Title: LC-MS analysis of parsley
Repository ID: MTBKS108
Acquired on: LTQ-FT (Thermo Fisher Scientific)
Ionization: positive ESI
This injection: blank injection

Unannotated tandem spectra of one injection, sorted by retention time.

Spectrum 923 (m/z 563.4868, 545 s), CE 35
strong (>30%): 313.3436 371.2969 549.0827
medium (5-30%): 193.1959 255.2954 301.3566 370.4112 457.0678 510.5944 522.3869 534.8524 545.5554

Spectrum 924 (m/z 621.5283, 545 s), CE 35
strong (>30%): 255.1184 313.1281 400.1406 479.1292 603.4537 606.1483

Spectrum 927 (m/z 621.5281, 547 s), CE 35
strong (>30%): 233.2661 266.1599 291.0228 328.6833 383.4347 575.6879 579.5129 593.6586 603.6363
medium (5-30%): 355.3412

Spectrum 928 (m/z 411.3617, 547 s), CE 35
strong (>30%): 395.4077
medium (5-30%): 171.0792 355.0407 371.8950 385.2971
weak (<5%): 159.1047 175.1338 187.2405 259.1419 268.3260 275.3347 315.0914 341.3652 349.3015 366.2338 367.2399 377.4634 379.9198 389.9897 408.0260

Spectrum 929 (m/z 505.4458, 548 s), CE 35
strong (>30%): 313.1442
medium (5-30%): 359.2853 371.1791 386.6550 464.4490 477.1192 486.8257 487.9486 488.7292

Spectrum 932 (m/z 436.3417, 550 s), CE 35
strong (>30%): 391.1672
weak (<5%): 149.0413 418.3531

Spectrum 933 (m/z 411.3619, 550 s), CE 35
strong (>30%): 135.0428 146.8884 154.9180 157.1200 159.1812 162.9934 171.1509 175.1389 269.3294 271.2373 285.2866 310.2329 337.3944 368.0753
medium (5-30%): 173.2016 201.1114 203.0503 253.0406 280.1920 296.9388 355.3632 392.7975

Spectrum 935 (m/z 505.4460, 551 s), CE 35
strong (>30%): 255.1623 313.1887
medium (5-30%): 194.0182 256.2759 294.3646 309.3305 311.3064 355.8845 371.1129 415.1642 458.8135 487.8484

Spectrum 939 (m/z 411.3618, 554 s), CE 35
strong (>30%): 135.1063 157.2050 177.1447 203.2090 211.2528 229.0717 239.1784 253.3050 255.1339 271.2299 299.3499 367.9361 383.3556
medium (5-30%): 127.9872 142.1286 199.2299 243.2510 275.2142 319.3869 341.1704 373.1862 396.0474

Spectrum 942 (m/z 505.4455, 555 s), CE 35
strong (>30%): 255.1481 313.1424 459.4271 487.3861 493.3322
medium (5-30%): 370.9624 399.2827 417.0504 421.3392 447.3546 486.1909

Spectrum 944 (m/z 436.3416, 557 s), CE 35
strong (>30%): 391.0418

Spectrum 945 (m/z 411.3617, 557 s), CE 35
strong (>30%): 393.4675
medium (5-30%): 145.1579 157.0748 163.1237 173.1113 215.2570 221.0409 233.2284 285.3402 339.2320 365.2068
weak (<5%): 129.0221 195.1410 228.0348 247.2028 253.2593 267.1222 275.2815 329.1948 369.7636 387.7605 397.0829

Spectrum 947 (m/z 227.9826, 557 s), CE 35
strong (>30%): 186.9168
medium (5-30%): 210.1196
weak (<5%): 120.8530 191.1795

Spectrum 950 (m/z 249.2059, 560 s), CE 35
strong (>30%): 173.0358
medium (5-30%): 114.9216 116.9710 175.0768 193.0434 203.1324 205.0677 221.0535 231.1106
weak (<5%): 101.0391 151.0344 207.9126 228.1023

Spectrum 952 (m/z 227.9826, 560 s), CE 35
strong (>30%): 186.8965

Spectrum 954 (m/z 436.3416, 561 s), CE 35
strong (>30%): 392.0144
medium (5-30%): 145.0025 283.3436 390.9943 419.4860 424.1808
weak (<5%): 148.9858 314.7970 333.1591 339.2007 347.7248 349.4277 362.7441 392.6843 396.0445 401.3899 425.7743

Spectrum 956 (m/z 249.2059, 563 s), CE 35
strong (>30%): 114.8847 172.9939
medium (5-30%): 101.0210 116.9531 174.9217 231.1313
weak (<5%): 205.1170 208.0338 220.9855

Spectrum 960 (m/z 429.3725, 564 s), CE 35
strong (>30%): 411.2440
medium (5-30%): 271.2242 341.2178 371.1556 399.1676
weak (<5%): 153.0217 160.9995 175.0790 188.9550 199.2006 215.0096 221.2518 233.0110 285.1533 287.3574 289.2394 303.2371 312.3345 323.3963 383.3018 401.0030 414.1341

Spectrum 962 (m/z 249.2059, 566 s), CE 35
strong (>30%): 114.9159 172.9494
medium (5-30%): 174.9394 208.0243 231.0444
weak (<5%): 134.9582 137.1329 203.1082 207.1560 221.2364 225.7601

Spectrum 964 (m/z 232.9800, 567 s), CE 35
strong (>30%): 191.8938
medium (5-30%): 215.1039 217.9526
weak (<5%): 176.9539

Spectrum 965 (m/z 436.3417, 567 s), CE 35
strong (>30%): 392.1117 419.3481
medium (5-30%): 261.3074 333.2057 366.9160 391.0639 409.5045 420.3436
weak (<5%): 229.2747 353.6857 357.2536 402.4513 407.2409

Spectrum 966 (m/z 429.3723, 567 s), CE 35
strong (>30%): 393.3879 411.3431
medium (5-30%): 327.2094 383.3131 388.2370 412.3184
weak (<5%): 132.8643 159.1952 173.1841 219.0845 221.0161 230.9161 232.9411 255.2170 257.2184 313.3816 351.4091 357.6777 359.0732 371.4578 377.3583 406.3115

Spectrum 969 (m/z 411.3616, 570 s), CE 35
strong (>30%): 395.4762
medium (5-30%): 158.0446 231.1945 385.2945
weak (<5%): 133.0450 141.8432 159.0552 170.2186 186.9515 201.0545 227.2133 287.2256 301.3168 307.3470 315.2610 339.6631 359.4090 368.8601 372.7502

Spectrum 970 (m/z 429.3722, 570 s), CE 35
strong (>30%): 411.3840
medium (5-30%): 165.0322 217.2357 221.2267 229.0142 235.0823 239.1688 247.1626 257.2399 261.2727 273.2926 289.2825 329.1716 383.2529 393.4585
weak (<5%): 131.0164 135.0101 203.1723 207.1522 295.2786 317.3608 345.2873

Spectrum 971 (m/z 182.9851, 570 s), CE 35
strong (>30%): 141.8834
weak (<5%): 164.9873

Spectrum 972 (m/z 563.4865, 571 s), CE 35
strong (>30%): 313.2776 545.4706
medium (5-30%): 251.2970 254.7272 325.2599 369.1002 373.3622 447.4410 486.8895 489.3850 504.3539 518.0677 535.1455 544.5316

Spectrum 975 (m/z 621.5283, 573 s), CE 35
strong (>30%): 254.8828 313.1670 371.0556 562.5038 576.2380

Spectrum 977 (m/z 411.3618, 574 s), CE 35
strong (>30%): 273.3304 283.2089 297.1443 351.2925 371.2529 394.8978
medium (5-30%): 149.0662 155.8972 159.1796 175.0470 187.1070 201.2012 247.0013 255.1989 257.1516 261.2639 325.3672 358.0073 367.6671 372.0427 379.6521 397.9932

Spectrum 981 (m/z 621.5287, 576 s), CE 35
strong (>30%): 293.1853 297.0398 313.0657 366.3826 371.1736 407.3840 490.1371 577.0120 580.1706 585.3641

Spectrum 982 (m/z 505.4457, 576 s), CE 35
strong (>30%): 255.0674 313.2354 459.2403
medium (5-30%): 175.1422 178.1999 212.7759 407.0554 441.3054 449.4371 487.2676

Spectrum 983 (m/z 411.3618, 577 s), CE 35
strong (>30%): 395.3116
medium (5-30%): 287.2950 297.2419 314.9693 369.7456 377.4471 385.4594
weak (<5%): 165.1502 173.0984 227.2530 241.2981 245.2870 255.1917 259.2762 268.8690 271.2007 273.2045 307.2062 397.3337

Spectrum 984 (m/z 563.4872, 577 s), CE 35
strong (>30%): 255.1566 313.2607 370.9895 545.5683
medium (5-30%): 291.0807 325.2765 389.1641 459.4979 502.1944 544.7525

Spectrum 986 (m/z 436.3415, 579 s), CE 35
strong (>30%): 391.0370
weak (<5%): 149.0683 395.1849

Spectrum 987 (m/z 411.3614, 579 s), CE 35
strong (>30%): 393.4424
medium (5-30%): 129.0145 130.9499 141.0977 142.9662 151.1373 153.1435 156.9709 212.9758 214.9673 239.2368 253.3121 313.3895 341.2233 366.9344 368.9967 370.1605 383.4523
weak (<5%): 161.1538 176.9754 196.8966 217.0033

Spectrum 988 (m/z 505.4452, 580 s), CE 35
strong (>30%): 229.1936 313.2348 398.8680 442.7257 487.9828
medium (5-30%): 197.2134 233.2859 246.9054 255.3011 311.3580 389.3788 460.4605

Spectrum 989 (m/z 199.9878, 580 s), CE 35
strong (>30%): 158.8589
medium (5-30%): 182.0942
weak (<5%): 95.1311 98.0518

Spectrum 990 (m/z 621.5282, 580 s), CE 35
strong (>30%): 213.0349 313.0341 355.4048 371.1572 463.3371 489.4282 593.1866 603.0227

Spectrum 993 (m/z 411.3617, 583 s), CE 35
strong (>30%): 393.4380
medium (5-30%): 134.9215 149.1875 157.0612 159.1279 163.0856 171.0335 197.0714 199.1151 201.2496 203.1109 215.2435 227.0951 247.2726 309.8050 339.1940 367.3261
weak (<5%): 121.1491 183.2097 353.6664 397.8118 401.9053

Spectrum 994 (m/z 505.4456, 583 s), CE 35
strong (>30%): 313.1542 460.3417 486.8984
medium (5-30%): 255.2670 360.3443 371.1922 463.8033 482.5633 490.1973

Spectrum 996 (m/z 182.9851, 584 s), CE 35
strong (>30%): 141.8277

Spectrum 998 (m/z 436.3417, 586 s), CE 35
strong (>30%): 390.9983
weak (<5%): 417.8041

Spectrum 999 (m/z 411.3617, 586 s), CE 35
strong (>30%): 393.4596
medium (5-30%): 123.0872 133.1001 157.0572 163.0368 175.1691 185.1382 187.2398 189.1218 197.0690 229.0037 271.1791 273.3427 281.0995 327.3096 331.7794 337.8826 355.3006 368.2987 369.9790 383.1747 396.1207

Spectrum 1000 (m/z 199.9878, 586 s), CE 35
strong (>30%): 158.9097
medium (5-30%): 182.0478
weak (<5%): 84.0285

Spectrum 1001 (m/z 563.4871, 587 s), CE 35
strong (>30%): 313.2476 371.3308
medium (5-30%): 174.8799 178.9046 255.0632 265.0057 464.6712 504.8471 507.5146 519.5363 527.8500

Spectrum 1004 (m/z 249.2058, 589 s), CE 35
strong (>30%): 114.8796 173.0425
medium (5-30%): 117.0069 174.9528 203.1280 207.9505 221.0509 231.0502
weak (<5%): 100.9366 122.9614 153.0186 204.8635

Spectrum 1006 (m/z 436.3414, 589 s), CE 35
strong (>30%): 391.7984
medium (5-30%): 419.4016
weak (<5%): 177.0925 182.1216 189.1259 243.2408 283.1562 287.3528 297.1789 311.2266 335.3043 381.4037 394.1889 409.4212 418.4828

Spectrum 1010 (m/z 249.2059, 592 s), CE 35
strong (>30%): 173.0284
medium (5-30%): 114.9510 116.9688 207.9792 231.0823
weak (<5%): 175.0236 177.1826 191.2221 193.0848 207.0303 209.0631 221.1821 221.9552

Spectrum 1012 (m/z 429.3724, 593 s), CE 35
strong (>30%): 411.3883
medium (5-30%): 149.1523 177.0850 179.0933 289.2194 297.2636 383.2795
weak (<5%): 154.9183 164.0961 239.1646 244.9989 247.2576 271.3049 287.2756 302.2556 312.0550 313.1145 317.0186 391.6637 401.1935 412.2433 414.9081

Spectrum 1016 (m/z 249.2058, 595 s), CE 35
strong (>30%): 114.9264 172.9941
medium (5-30%): 175.0760 193.1081 231.1497
weak (<5%): 100.9153 189.1427 203.0310 205.0928 207.9607 221.1940

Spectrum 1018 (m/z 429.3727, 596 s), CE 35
strong (>30%): 411.3990
medium (5-30%): 257.3035 267.2477 275.1048 285.1467 313.2325 371.2816
weak (<5%): 147.1138 161.1337 165.0403 187.1481 198.9154 201.1875 216.8225 221.1035 231.2676 233.1955 281.1789 290.0718 303.3009 325.3592 345.3632

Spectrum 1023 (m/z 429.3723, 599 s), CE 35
strong (>30%): 411.3374
medium (5-30%): 187.2121 235.2234 253.2482 383.0474 388.0558 393.4307
weak (<5%): 152.9206 156.9823 175.0879 214.9924 225.1918 226.9296 251.2481 255.1031 289.2962 298.9982 327.6840 345.2359 383.6967 405.6945 412.0351

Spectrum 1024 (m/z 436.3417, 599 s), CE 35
strong (>30%): 391.4702 392.1891 419.3378
medium (5-30%): 159.1869 167.9709 172.9809 243.7704 353.3608 371.2769 389.9778 395.9101 401.3921 414.8082
weak (<5%): 287.1687 323.2261

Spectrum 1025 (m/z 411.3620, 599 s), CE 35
strong (>30%): 395.4319
medium (5-30%): 301.1035 367.1156 371.0986 385.4385
weak (<5%): 120.8546 160.9838 170.8573 189.2328 247.2837 252.2689 269.2134 273.3231 321.2032 328.1466 356.2252 384.7370 399.2338

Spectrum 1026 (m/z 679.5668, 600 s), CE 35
strong (>30%): 369.0114 370.7908 621.3609 633.2944 661.3494

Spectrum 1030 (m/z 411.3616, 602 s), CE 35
strong (>30%): 395.3488
medium (5-30%): 205.0542 215.1796 297.0512 353.4034 371.3977
weak (<5%): 173.1834 201.1880 212.2248 219.1798 227.2567 229.2323 241.1860 278.7426 283.2416 355.3643 372.1951 377.4208 398.2688

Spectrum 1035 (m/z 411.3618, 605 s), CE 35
strong (>30%): 395.3639
medium (5-30%): 158.9890 173.0244 213.1954 241.0198 339.8990 385.3737
weak (<5%): 145.0617 163.0432 185.0233 191.0822 223.0795 255.2577 275.3031 278.9761 301.3640 311.3787 341.3975 343.3207 353.1460 377.4671 392.2792

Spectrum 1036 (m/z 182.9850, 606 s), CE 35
strong (>30%): 141.8367

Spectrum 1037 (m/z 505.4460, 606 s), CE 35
strong (>30%): 255.2191 313.1725 487.3219
medium (5-30%): 175.1248 213.1595 411.8918 463.7928 485.0180 485.9016

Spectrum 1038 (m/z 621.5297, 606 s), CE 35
strong (>30%): 254.9457 313.1175 524.6138 603.6827 604.3664

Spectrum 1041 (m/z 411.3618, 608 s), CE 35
strong (>30%): 393.4026
medium (5-30%): 142.1878 157.1366 158.9994 169.0275 171.1922 174.9122 189.2271 191.1148 235.2913 243.2311 267.3177 271.3043 287.1180 295.3197 310.6801 383.4450 387.7364
weak (<5%): 215.1691 216.9289 249.1502 277.2740

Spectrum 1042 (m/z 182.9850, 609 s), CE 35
strong (>30%): 141.8279

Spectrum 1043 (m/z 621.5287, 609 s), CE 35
strong (>30%): 312.9648 429.1224 580.3174 603.9735

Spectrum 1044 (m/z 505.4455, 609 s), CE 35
strong (>30%): 255.1922 267.0986 290.8617 312.3298 313.0437 343.1817 423.3629 486.9494
medium (5-30%): 431.6820
